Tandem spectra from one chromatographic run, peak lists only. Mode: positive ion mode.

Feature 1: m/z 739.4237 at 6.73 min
<masses>173.138 211.201 239.050 248.029 284.161 299.165 311.261 315.152 327.069 339.160 358.083 364.183 376.031 391.033 392.904 403.092 403.151 407.138 426.892 435.227 443.236 448.173 449.180 460.222 474.165 494.288 562.029 621.193 669.975 680.360 681.335 695.950 712.308 735.421 737.099 739.426</masses>
<heights>4 4 4 4 3 5 3 4 3 4 4 5 3 3 4 3 4 3 5 4 3 6 4 4 3 3 4 4 3 4 3 4 4 3 4 100</heights>

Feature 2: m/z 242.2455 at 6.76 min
<masses>95.088 106.070 111.914 114.093 116.106 122.890 132.054 154.121 172.169 173.977 174.073 183.029 201.079 205.197 240.103 242.247</masses>
<heights>7 13 8 12 15 11 10 13 11 6 9 12 6 4 7 100</heights>

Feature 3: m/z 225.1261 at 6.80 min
<masses>103.051 105.067 107.046 117.069 119.083 120.090 127.053 128.058 129.064 131.047 132.055 145.064 147.049 147.079 148.082 155.056</masses>
<heights>9 5 16 16 32 10 9 43 13 5 16 6 7 100 24 19</heights>

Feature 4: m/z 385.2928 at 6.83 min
<masses>111.011 111.077 123.105 135.043 149.133 201.160 202.107 214.103 245.029 283.092 292.057 324.312 345.235 361.722 370.213 385.293</masses>
<heights>6 8 3 5 4 6 7 13 6 7 4 4 5 6 4 100</heights>

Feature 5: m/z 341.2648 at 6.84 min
<masses>133.103 161.099 168.002 174.975 191.141 192.150 223.096 247.127 263.099 265.855 325.214 341.267</masses>
<heights>12 14 14 8 100 13 11 8 8 6 32 45</heights>

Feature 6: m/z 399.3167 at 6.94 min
<masses>115.952 115.976 161.124 185.128 202.069 220.058 239.110 281.174 283.163 294.005 309.150 311.270 314.975 317.976 329.983 331.946 334.921 341.159 343.197 356.170 357.142 360.196 360.391 379.337 383.207 393.964</masses>
<heights>89 87 83 73 58 34 55 66 100 67 55 98 47 78 53 73 68 60 66 84 84 27 43 42 52 76</heights>

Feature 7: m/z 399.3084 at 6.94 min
<masses>115.958 133.964 161.081 165.049 182.015 209.008 230.168 243.935 267.940 268.168 278.895 334.941 341.192 353.928 356.028 357.148 359.111 359.216 360.183 393.989 399.303</masses>
<heights>10 13 9 7 5 7 7 6 6 7 5 7 4 4 6 4 6 6 7 7 100</heights>

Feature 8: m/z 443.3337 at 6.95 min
<masses>162.137 191.148 208.122 217.032 219.062 221.986 236.838 257.022 262.971 282.179 319.102 331.169 341.230 365.214 376.326 401.246 425.217 443.335</masses>
<heights>14 14 14 14 17 14 8 13 14 6 13 9 22 11 8 7 7 100</heights>

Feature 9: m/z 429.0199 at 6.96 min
<masses>113.065 121.063 123.115 166.978 167.156 167.990 168.995 169.985 205.913 234.024 236.042 238.100 262.035 263.043 264.038 278.050 317.222 327.158</masses>
<heights>6 7 6 7 4 35 12 6 4 13 4 8 100 13 6 6 5 5</heights>

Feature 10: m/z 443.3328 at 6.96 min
<masses>141.068 193.036 251.099 263.967 265.150 309.134 323.153 344.767 347.234 359.173 359.252 412.331 415.285 428.221 443.335</masses>
<heights>10 6 7 12 6 6 5 9 6 5 7 5 5 10 100</heights>

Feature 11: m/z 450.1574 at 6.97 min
<masses>98.964 107.049 121.028 135.077 136.087 149.098 159.096 213.078 260.022 300.050 316.080 318.052 339.190 394.087 395.108 396.095 450.151</masses>
<heights>6 15 6 100 10 5 9 7 11 4 21 4 4 15 9 4 22</heights>

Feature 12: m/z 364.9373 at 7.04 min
<masses>149.131 166.983 167.991 189.081 197.946 198.944 199.950 210.073 218.033 219.232 224.114 249.120 249.864 271.078 301.060 305.174 325.172 336.204 352.216</masses>
<heights>38 52 54 27 100 80 23 27 27 20 32 30 34 29 37 24 26 17 25</heights>

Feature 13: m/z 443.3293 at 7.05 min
<masses>107.092 124.107 139.109 143.091 154.993 195.055 220.927 225.088 257.239 289.004 299.100 306.051 313.073 325.207 359.248 383.137 424.378 441.212 443.335</masses>
<heights>13 12 6 12 9 8 13 7 7 7 4 12 7 9 6 7 5 6 100</heights>

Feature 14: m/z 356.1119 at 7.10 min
<masses>105.079 115.052 119.096 127.103 133.054 134.072 135.071 147.046 147.085 148.014 149.031 158.049 163.060 164.109 167.980 167.998 175.101 178.088 189.131 189.159 203.052 207.080 209.077 265.059 266.050 266.069 300.058 300.102 302.077 310.136 322.115 322.137 323.122 323.182 324.144 325.968</masses>
<heights>33 14 27 17 100 27 15 19 28 27 15 18 19 15 26 25 25 14 40 37 13 25 13 19 31 40 53 12 14 15 16 14 14 19 20 13</heights>

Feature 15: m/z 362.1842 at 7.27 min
<masses>129.062 203.023 207.077 208.009 228.189 248.116 255.138 257.114 268.302 274.008 282.288 285.083 285.110 286.112 298.164 303.087 304.116 331.060 360.278 362.183</masses>
<heights>12 3 5 7 11 11 10 14 18 7 6 26 14 7 16 6 11 6 7 100</heights>

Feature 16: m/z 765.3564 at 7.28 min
<masses>707.396 708.400 709.397 725.388</masses>
<heights>100 34 17 4</heights>

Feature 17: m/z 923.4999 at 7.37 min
<masses>190.040 207.112 215.903 255.057 290.043 299.127 328.857 347.946 349.005 370.229 403.216 404.223 427.273 443.047 477.078 496.223 507.204 515.244 519.053 590.911 613.626 644.008 649.011 676.409 783.887 821.130 847.468 855.059 865.464 869.047 880.096 889.204 903.503 921.448 921.822 923.488</masses>
<heights>3 2 2 3 2 2 4 2 2 2 2 2 2 2 2 2 3 3 2 2 2 3 2 3 3 2 2 2 3 2 2 2 2 2 2 100</heights>

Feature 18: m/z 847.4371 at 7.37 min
<masses>141.088 174.079 229.158 259.240 279.233 311.291 363.078 394.797 441.293 455.204 469.154 480.177 501.356 551.459 557.121 557.318 585.385 589.016 590.259 608.069 620.314 697.399 707.401 725.374 727.454 733.270 762.374 789.479 802.999 803.420 809.194 813.029 827.418 838.367 844.454 845.447</masses>
<heights>87 81 77 83 47 60 63 64 100 34 47 62 47 52 49 42 54 42 53 72 57 83 58 88 93 54 48 74 61 38 76 46 36 37 66 47</heights>

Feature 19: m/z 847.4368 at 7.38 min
<masses>188.105 231.020 233.155 307.262 310.285 313.276 315.279 327.100 330.990 337.296 367.084 385.153 413.146 413.214 435.668 453.446 475.242 519.230 531.304 544.295 551.504 551.542 554.438 571.166 576.579 579.327 588.331 615.294 660.369 665.656 674.407 703.220 727.436 738.960 788.482 847.430</masses>
<heights>6 8 6 7 6 7 6 7 7 7 4 8 9 5 5 5 5 4 5 6 9 4 6 4 6 5 7 6 7 5 5 4 11 9 8 100</heights>

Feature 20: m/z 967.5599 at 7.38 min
<masses>223.879 287.002 362.933 372.210 386.930 406.233 409.130 427.229 458.283 477.221 480.264 557.050 600.682 610.395 614.240 624.926 646.038 648.343 667.128 727.457 767.479 907.121 910.494 946.232 950.416 963.643 965.351 967.557</masses>
<heights>8 11 9 11 7 6 6 6 7 10 6 6 4 4 6 4 8 6 4 5 4 5 4 5 5 7 6 100</heights>

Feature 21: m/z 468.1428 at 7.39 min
<masses>103.052 105.069 106.071 133.101 147.089 173.132 177.034 178.077 183.060 197.106 205.153 215.178 221.048 221.114 253.192 254.195 260.016 280.060 282.149 286.033 287.145 288.141 311.291 312.048 313.058 344.202 355.142 364.083 365.086 368.353 369.359 389.193 390.102 392.117 466.125 468.145</masses>
<heights>8 70 19 9 5 5 6 5 5 6 5 5 5 5 15 7 11 5 5 19 24 6 14 9 6 5 5 78 24 20 11 5 5 5 5 100</heights>

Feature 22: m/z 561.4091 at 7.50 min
<masses>115.066 117.091 149.128 151.143 155.143 157.120 158.121 175.132 177.128 177.159 195.127 196.866 205.099 209.059 219.107 219.149 225.121 239.139 240.144 243.106 253.170 259.239 269.121 287.152 297.170 343.203 344.208 385.218 413.965 443.289 479.175 483.353 501.245 506.187 527.293 559.378</masses>
<heights>16 19 11 12 15 47 17 17 14 18 10 12 15 19 11 16 15 100 15 14 10 28 12 15 16 32 33 23 9 10 16 11 9 10 15 17</heights>

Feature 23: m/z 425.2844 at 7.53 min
<masses>105.068 106.074 147.080 155.072 156.072 162.131 166.066 194.065 196.058 200.018 219.003 225.127 226.134 251.143 262.006 281.175 299.070 302.151 311.273 316.095 329.065 330.196 345.074 346.087 361.199 382.242 382.381 397.222 423.264 425.284</masses>
<heights>17 4 1 2 2 1 1 3 2 3 1 3 2 7 2 3 2 2 2 2 2 2 2 2 1 1 1 2 2 100</heights>

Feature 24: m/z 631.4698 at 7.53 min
<masses>133.083 217.078 301.154 326.963 327.224 328.227 329.237 345.244 400.230 515.288 530.407 555.933</masses>
<heights>5 4 4 4 100 23 10 39 4 4 4 4</heights>

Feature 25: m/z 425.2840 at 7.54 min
<masses>105.067 147.075 155.063 180.091 181.124 223.873 253.903 269.096 283.243 318.081 329.196 339.091 341.252 343.159 361.239 363.245 366.184 382.311 383.324 397.194 397.228 398.234 404.287 425.287</masses>
<heights>48 8 8 10 9 9 4 12 4 5 9 11 9 5 8 16 5 68 7 6 9 6 8 100</heights>

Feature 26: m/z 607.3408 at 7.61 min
<masses>135.076 165.073 167.988 186.123 276.112 290.171 303.147 309.279 317.194 355.230 361.092 379.174 380.174 391.203 392.280 396.250 397.179 398.177 413.192 414.241 435.195 436.214 436.252 437.230 441.169 468.305 485.948 542.210 548.359 548.977 551.320 604.508 604.861 605.448 605.583 607.342</masses>
<heights>4 5 5 3 2 2 4 3 4 5 3 9 2 2 4 3 2 3 2 3 7 3 3 3 2 3 2 3 7 2 2 3 3 3 2 100</heights>

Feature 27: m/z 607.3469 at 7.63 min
<masses>117.099 124.084 129.060 135.113 137.127 176.068 195.088 215.045 231.130 242.102 266.056 275.013 303.990 308.974 328.148 338.150 354.225 359.040 376.179 379.117 379.173 380.100 380.174 414.230 427.232 435.136 435.183 435.259 439.448 443.270 452.226 548.366 549.193 604.358 605.253 607.346</masses>
<heights>6 6 3 5 5 5 5 4 3 4 4 6 5 4 4 3 4 4 4 7 18 6 4 5 5 4 5 5 4 5 5 5 4 6 4 100</heights>

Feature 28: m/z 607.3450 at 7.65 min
<masses>101.085 127.147 184.124 229.152 234.031 236.113 243.203 304.245 350.177 361.196 379.158 388.014 412.110 413.222 418.273 435.209 449.324 466.366 477.304 483.169 505.363 527.392 549.304 549.379 604.647 604.841 605.376 607.352</masses>
<heights>9 11 15 11 13 9 7 11 8 10 7 12 8 15 9 18 6 14 8 7 6 6 9 11 12 10 15 100</heights>

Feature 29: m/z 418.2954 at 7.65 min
<masses>105.070 141.079 151.015 163.101 167.979 168.003 175.029 175.085 182.064 195.942 197.086 209.112 225.150 234.105 239.089 249.157 256.037 260.036 261.012 292.902 306.118 306.166 316.071 342.121 343.112 362.214 364.034 364.089 364.116 379.226 416.272 418.292</masses>
<heights>20 15 20 16 11 7 20 15 21 11 28 13 10 22 12 10 11 13 17 12 11 35 15 14 19 10 12 16 15 23 23 100</heights>

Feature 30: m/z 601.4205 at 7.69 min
<masses>115.072 157.118 175.135 186.124 193.143 200.971 233.170 235.166 252.128 273.183 281.049 283.104 291.217 297.238 314.200 328.095 331.206 356.153 368.272 371.243 381.271 389.249 423.122 431.249 447.298 448.299 452.304 475.980 487.334 487.896 505.339 506.338 523.535 525.166 543.369 563.375</masses>
<heights>41 54 100 87 50 41 64 37 53 61 48 42 41 36 49 54 56 39 37 91 65 86 36 43 77 83 46 45 46 37 61 37 55 42 93 77</heights>

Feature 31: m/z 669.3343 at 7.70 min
<masses>113.069 181.019 231.076 232.107 241.055 245.095 257.070 277.146 283.259 313.115 314.114 320.159 353.182 369.181 369.215 370.304 411.947 421.247 425.359 482.243 495.305 501.078 539.998 543.530 557.192 557.261 613.263 613.329 613.351 614.269 615.230 616.254 622.024 622.092 646.070 667.477</masses>
<heights>14 34 13 13 17 17 13 15 15 22 14 13 14 70 44 15 14 24 12 12 22 14 18 13 31 21 33 14 15 20 14 13 100 37 21 14</heights>

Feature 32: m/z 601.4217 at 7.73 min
<masses>95.085 117.090 135.098 139.051 166.110 173.112 175.119 175.137 191.136 242.855 269.219 311.309 313.199 325.179 332.216 389.249 390.247 396.212 409.264 423.211 431.261 447.224 447.290 449.305 465.332 491.279 499.284 505.344 515.058 521.385 538.390 543.382 559.861 563.367 598.411 599.360</masses>
<heights>37 21 20 22 27 28 35 20 24 19 19 22 24 27 30 59 19 21 19 21 21 20 89 23 24 32 19 79 21 48 21 100 19 29 23 20</heights>

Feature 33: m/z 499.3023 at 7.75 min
<masses>95.046 118.051 135.111 153.003 177.170 179.140 185.128 194.111 207.076 229.920 234.111 236.130 295.207 299.202 306.027 335.216 335.720 336.178 336.226 387.222 412.310 441.325 480.204 481.197 492.464 499.302</masses>
<heights>2 3 2 2 1 1 2 1 2 1 2 1 1 2 1 12 1 1 3 2 2 2 1 2 1 100</heights>

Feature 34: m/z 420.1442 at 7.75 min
<masses>103.031 105.015 105.068 106.072 121.099 133.100 135.114 147.114 149.086 154.084 167.991 168.979 169.105 169.986 192.150 193.112 197.092 202.107 203.106 206.948 209.097 210.145 219.179 236.054 253.160 260.018 296.203 313.211 316.086 317.065 349.187 364.019 364.083 365.091 366.084 420.142</masses>
<heights>6 8 100 5 9 6 6 12 8 6 37 8 9 8 14 7 7 10 8 10 5 7 6 14 19 13 10 8 15 5 6 6 18 9 8 26</heights>

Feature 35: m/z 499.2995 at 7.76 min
<masses>105.065 118.957 119.056 132.038 149.051 151.146 166.998 167.991 177.035 179.110 179.132 180.119 194.027 198.962 199.963 222.105 265.119 273.136 280.262 289.151 289.191 310.838 327.134 335.126 335.212 420.202 440.342 497.293 499.305</masses>
<heights>10 10 11 8 11 6 10 8 9 8 7 10 6 6 12 14 8 8 7 7 9 10 6 5 8 6 5 5 100</heights>

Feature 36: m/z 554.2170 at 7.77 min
<masses>105.068 133.106 135.076 146.075 161.093 207.034 223.061 225.049 230.089 239.141 240.145 266.997 268.988 281.051 285.007 286.012 299.070 355.063 356.063 359.235 380.226 420.505 498.150</masses>
<heights>6 5 5 4 31 11 14 11 4 100 44 12 5 9 17 5 7 5 7 4 4 4 7</heights>

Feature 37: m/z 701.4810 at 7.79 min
<masses>113.119 150.118 163.159 252.027 286.996 309.278 313.051 315.114 323.111 351.190 353.325 401.219 418.285 429.080 435.313 439.319 450.273 457.300 473.059 516.336 523.314 525.296 559.017 560.358 561.495 563.489 585.365 588.580 598.370 605.300 622.017 643.413 643.443 699.252 699.386 701.482</masses>
<heights>15 13 10 14 9 8 10 11 12 14 12 20 9 9 11 15 10 13 8 8 9 16 12 9 17 12 12 12 11 10 11 14 16 12 9 100</heights>

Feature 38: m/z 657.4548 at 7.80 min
<masses>105.061 110.029 115.062 137.100 173.069 191.155 225.122 227.067 254.865 309.274 311.066 311.274 331.243 350.298 351.184 365.110 390.382 403.231 415.274 439.276 441.253 450.975 460.266 465.341 472.294 482.273 541.405 554.142 581.171 585.401 595.412 598.876 617.306 641.086 655.396 657.452</masses>
<heights>4 3 4 3 4 3 3 5 3 5 4 3 4 8 4 2 3 3 3 3 3 2 3 2 3 3 2 4 3 5 3 2 3 3 10 100</heights>

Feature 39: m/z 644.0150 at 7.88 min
<masses>121.015 136.074 152.982 161.090 223.040 241.095 251.143 269.138 277.154 297.277 314.280 333.221 341.142 354.248 373.163 395.227 398.242 444.247 455.348 460.188 471.314 479.246 491.297 508.318 523.475 530.258 534.275 544.364 563.987 564.368 565.400 586.422 640.739 641.433 641.933 642.441</masses>
<heights>9 7 6 6 7 8 8 5 7 6 7 7 5 5 7 5 5 6 5 7 5 6 6 7 9 5 8 5 5 5 5 5 7 100 74 58</heights>

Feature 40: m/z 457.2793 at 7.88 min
<masses>101.059 105.063 110.908 111.042 112.046 127.075 129.055 130.058 141.093 142.092 166.988 176.116 177.084 179.987 189.156 191.986 193.081 193.119 194.054 211.104 211.133 229.137 230.144 303.156 329.217 342.176 353.242 357.186 357.211 375.226 414.298 416.310 419.278 439.253 455.320 457.276</masses>
<heights>38 13 10 100 12 17 73 15 16 11 15 9 9 25 10 14 13 11 10 6 67 28 22 11 9 9 7 12 7 6 12 9 8 6 6 17</heights>

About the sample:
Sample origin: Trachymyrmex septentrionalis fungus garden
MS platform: maXis
Study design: Fungus garden extracts from Trachymyrmex septentrionalis ant colonies were profiled by LC-MS/MS to test an ion identity networking workflow. The design is observational across colonies, with methanol blanks and a standard mix.
Preparation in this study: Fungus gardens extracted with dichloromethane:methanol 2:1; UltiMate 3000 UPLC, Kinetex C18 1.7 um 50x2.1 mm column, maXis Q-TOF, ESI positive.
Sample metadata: extract: dichloromethane-methanol 2:1; latitude and longitude as deposited: 34.39 N, 79.00 W; material: fungus garden; method: reverse phase C18, ESI positive, maXis Q-TOF
Data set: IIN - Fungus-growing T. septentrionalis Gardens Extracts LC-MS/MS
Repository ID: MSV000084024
